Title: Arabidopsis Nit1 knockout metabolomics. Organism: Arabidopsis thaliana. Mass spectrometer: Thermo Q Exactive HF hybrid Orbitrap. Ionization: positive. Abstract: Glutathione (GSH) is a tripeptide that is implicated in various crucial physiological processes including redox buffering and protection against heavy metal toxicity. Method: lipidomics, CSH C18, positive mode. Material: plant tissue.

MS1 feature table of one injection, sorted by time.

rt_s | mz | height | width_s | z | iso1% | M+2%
398 | 214.0742 | 5.4e5 | 12 | - | - | -
399 | 214.1011 | 1.1e6 | 9 | - | - | -
399 | 624.5569 | 8.7e5 | 4 | 1 | 39 | -
399 | 629.5126 | 5.8e5 | 4 | 1 | 58 | -
400 | 214.0803 | 1.6e6 | 31 | - | - | -
401 | 812.6935 | 4.5e6 | 3 | 1 | 67 | 22
401 | 767.6319 | 4.1e6 | 4 | 1 | 61 | 16
401 | 766.6525 | 3.5e6 | 4 | - | - | -
401 | 811.6725 | 1.8e6 | 4 | - | - | -
401 | 805.5896 | 1.7e6 | 3 | 1 | 51 | -
401 | 407.3676 | 1.2e6 | 4 | 1 | 34 | -
401 | 599.4826 | 1.1e6 | 4 | 1 | 47 | -
401 | 339.3049 | 1.1e6 | 4 | 1 | 27 | -
401 | 667.5454 | 1.1e6 | 3 | 1 | 43 | -
401 | 475.4308 | 1.1e6 | 4 | 1 | 49 | -
401 | 478.3899 | 1.0e6 | 7 | 1 | 39 | -
401 | 788.6092 | 9.7e5 | 3 | - | - | -
401 | 531.4203 | 8.6e5 | 3 | 1 | 30 | -
401 | 258.0979 | 7.7e5 | 61 | - | - | -
401 | 489.3734 | 7.6e5 | 4 | 1 | 44 | -
401 | 1147.3280 | 6.8e5 | 2 | 1 | 99 | 60
401 | 748.6154 | 5.8e5 | 4 | - | - | -
401 | 847.5746 | 5.8e5 | 3 | - | - | -
401 | 421.3106 | 5.7e5 | 4 | 1 | 39 | -
401 | 840.6131 | 5.7e5 | 3 | 1 | 38 | -
401 | 625.4990 | 5.5e5 | 3 | - | - | -
401 | 1146.3271 | 5.5e5 | 2 | - | - | -
401 | 463.3576 | 5.2e5 | 4 | - | - | -
401 | 367.2676 | 4.7e5 | 30 | - | - | -
401 | 196.1613 | 4.6e5 | 6 | - | - | -
401 | 395.3675 | 4.5e5 | 4 | - | - | -
401 | 191.1068 | 2.2e6 | 4 | 1 | 15 | -
401 | 151.0755 | 7.8e5 | 3 | - | - | -
401 | 205.1226 | 7.0e5 | 4 | - | - | -
401 | 557.4361 | 6.0e5 | 4 | 1 | 46 | -
401 | 271.2424 | 5.4e5 | 4 | 1 | 18 | -
401 | 217.1951 | 5.3e5 | 4 | - | - | -
401 | 1052.6119 | 4.6e5 | 3 | - | - | -
401 | 982.2585 | 4.5e5 | 4 | 1 | 78 | 70
402 | 679.6187 | 3.3e6 | 4 | - | - | -
402 | 480.5144 | 3.3e6 | 4 | 1 | 45 | -
402 | 1029.7018 | 1.3e6 | 4 | 1 | 74 | -
402 | 1024.7481 | 9.1e5 | 4 | 1 | 61 | 27
403 | 892.6857 | 3.0e6 | 4 | 1 | 57 | 19
403 | 697.6293 | 1.2e6 | 5 | - | - | -
403 | 816.6483 | 1.0e6 | 3 | 1 | 60 | -
403 | 733.6694 | 5.0e5 | 5 | - | - | -
404 | 812.6180 | 3.3e6 | 3 | 1 | 51 | 15
404 | 576.5361 | 3.0e6 | 4 | 1 | 49 | 8
404 | 419.3522 | 2.2e6 | 4 | 1 | 29 | -
404 | 236.1678 | 1.9e6 | 58 | 1 | 13 | -
404 | 531.4777 | 1.7e6 | 4 | 1 | 45 | -
404 | 569.4351 | 1.6e6 | 4 | 1 | 53 | -
404 | 708.6509 | 9.4e5 | 3 | 1 | 39 | -
404 | 698.6310 | 9.1e5 | 4 | - | - | -
404 | 137.1234 | 8.4e5 | 4 | - | - | -
404 | 492.4416 | 7.2e5 | 2 | 1 | 38 | -
404 | 850.5962 | 6.6e5 | 4 | 1 | 55 | -
404 | 553.4609 | 5.8e5 | 4 | 1 | 51 | -
404 | 137.1267 | 5.6e5 | 4 | - | - | -
404 | 693.5647 | 5.3e5 | 3 | - | - | -
404 | 692.5985 | 5.1e5 | 3 | 1 | 47 | -
404 | 834.5999 | 5.0e5 | 3 | 1 | 43 | -
404 | 575.5162 | 4.6e5 | 4 | - | - | -
404 | 934.6570 | 4.5e5 | 7 | - | - | -
404 | 682.6353 | 5.3e6 | 4 | - | - | -
404 | 684.6421 | 6.6e5 | 3 | - | - | -
404 | 695.6138 | 5.4e5 | 4 | - | - | -
404 | 165.1276 | 6.9e5 | 4 | - | - | -
404 | 886.6924 | 6.5e5 | 3 | 1 | 62 | -
404 | 730.6515 | 4.6e5 | 3 | 1 | 51 | -
405 | 187.0577 | 7.2e5 | 45 | - | - | -
405 | 683.6389 | 2.5e6 | 4 | - | - | -
405 | 425.8014 | 7.4e5 | 5 | 2 | 49 | -
406 | 907.5953 | 3.7e6 | 4 | 1 | 56 | 21
406 | 141.0006 | 3.9e6 | 18 | - | - | -
406 | 214.1019 | 1.2e6 | 15 | - | - | -
406 | 214.0742 | 5.3e5 | 8 | - | - | -
407 | 586.5412 | 2.6e6 | 4 | 1 | 42 | 8
407 | 891.5407 | 1.0e6 | 4 | 1 | 70 | -
407 | 591.4967 | 3.8e6 | 3 | 1 | 40 | 9
407 | 551.5037 | 1.7e6 | 4 | 1 | 43 | -
407 | 209.0811 | 7.5e5 | 14 | - | - | -
407 | 191.0706 | 6.6e5 | 3 | - | - | -
408 | 324.2172 | 2.1e6 | 59 | - | - | -
408 | 436.3425 | 6.2e5 | 26 | - | - | -
408 | 579.5832 | 5.1e5 | 3 | 1 | 41 | -
409 | 751.6385 | 6.7e5 | 4 | 1 | 43 | -
409 | 791.6319 | 5.6e5 | 3 | 1 | 55 | -
409 | 456.4206 | 5.7e5 | 4 | 1 | 31 | -
411 | 617.5124 | 5.4e6 | 4 | 1 | 42 | 11
411 | 693.5650 | 2.2e6 | 4 | 1 | 53 | 8
411 | 748.6610 | 1.1e6 | 3 | 1 | 56 | 19
411 | 786.6756 | 7.5e5 | 5 | - | - | -
411 | 869.6833 | 7.1e5 | 6 | - | - | -
411 | 313.2739 | 5.9e5 | 3 | 1 | 15 | -
411 | 753.6164 | 4.5e5 | 3 | 1 | 44 | -
411 | 894.6197 | 2.7e6 | 5 | 1 | 50 | 15
411 | 688.6093 | 1.2e6 | 5 | 1 | 47 | 7
411 | 156.1133 | 9.7e5 | 62 | 1 | 7 | -
